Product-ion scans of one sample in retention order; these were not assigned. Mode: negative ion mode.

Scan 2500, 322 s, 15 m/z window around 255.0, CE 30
No.,mass/charge,rel. int.
1,103.0,707
2,117.0,359
3,131.0,999
4,133.0,150
5,147.0,270
6,159.0,215
7,175.0,177
8,189.0,157
9,232.9,240
10,255.2,273

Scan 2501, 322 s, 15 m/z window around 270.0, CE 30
No.,mass/charge,rel. int.
1,103.0,291
2,119.0,338
3,131.0,905
4,133.0,407
5,134.0,203
6,147.0,999
7,159.0,547
8,175.0,570
9,220.9,195
10,248.9,267

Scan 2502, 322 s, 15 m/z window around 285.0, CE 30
No.,mass/charge,rel. int.
1,103.0,99
2,119.0,180
3,131.0,454
4,132.0,55
5,133.0,182
6,147.0,999
7,159.0,191
8,161.0,105
9,175.0,772
10,276.9,62

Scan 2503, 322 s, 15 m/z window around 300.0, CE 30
No.,mass/charge,rel. int.
1,119.0,128
2,147.0,999
3,175.0,741
4,284.0,45

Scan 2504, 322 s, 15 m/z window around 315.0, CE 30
No.,mass/charge,rel. int.
1,119.0,297
2,147.0,831
3,175.0,466
4,183.0,525
5,199.2,453
6,257.2,431
7,285.2,380
8,301.1,370
9,311.2,999
10,315.1,290

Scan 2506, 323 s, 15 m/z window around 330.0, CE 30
No.,mass/charge,rel. int.
1,119.0,278
2,147.0,426
3,161.0,396
4,183.0,286
5,199.2,205
6,297.1,169
7,299.1,473
8,301.1,382
9,325.2,475
10,329.1,999

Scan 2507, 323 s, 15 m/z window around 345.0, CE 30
No.,mass/charge,rel. int.
1,147.0,390
2,175.0,211
3,181.0,281
4,183.0,706
5,220.9,312
6,266.9,318
7,282.9,191
8,310.9,398
9,339.2,999
10,340.2,291

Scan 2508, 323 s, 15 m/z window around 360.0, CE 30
No.,mass/charge,rel. int.
1,119.0,263
2,131.0,242
3,147.0,999
4,175.0,663
5,196.9,220
6,220.9,270
7,236.9,479
8,264.9,386
9,310.9,233
10,326.9,371

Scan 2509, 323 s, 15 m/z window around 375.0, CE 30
No.,mass/charge,rel. int.
1,119.0,159
2,131.0,275
3,147.0,999
4,175.0,801
5,210.1,260
6,217.0,150
7,264.9,271
8,304.9,193
9,306.9,142
10,373.2,155

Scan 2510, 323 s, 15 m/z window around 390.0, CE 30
No.,mass/charge,rel. int.
1,103.0,289
2,119.0,166
3,131.0,366
4,133.0,169
5,147.0,999
6,175.0,807
7,205.0,221
8,232.9,450
9,260.9,251
10,329.1,186

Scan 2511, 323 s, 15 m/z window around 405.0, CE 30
No.,mass/charge,rel. int.
1,119.0,174
2,131.0,230
3,133.0,119
4,147.0,999
5,149.0,111
6,159.0,105
7,175.0,742
8,220.9,140
9,248.9,209
10,276.9,254

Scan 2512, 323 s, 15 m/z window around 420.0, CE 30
No.,mass/charge,rel. int.
1,119.0,97
2,131.0,180
3,133.0,122
4,147.0,999
5,159.0,104
6,161.0,140
7,175.0,935
8,248.9,85
9,276.9,135
10,304.9,147

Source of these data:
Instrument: Thermo Q Exactive Orbitrap
Run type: standard
Method: negative ion mode, C18 reversed phase
Material: small molecule standard mixes
This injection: chromatography: Reversed phase; Thermo Hypersil GOLD aQ C18 (100 x 2.1mm,1.9um); pulldowngroup: standards; sample source: standards (STD)
Project: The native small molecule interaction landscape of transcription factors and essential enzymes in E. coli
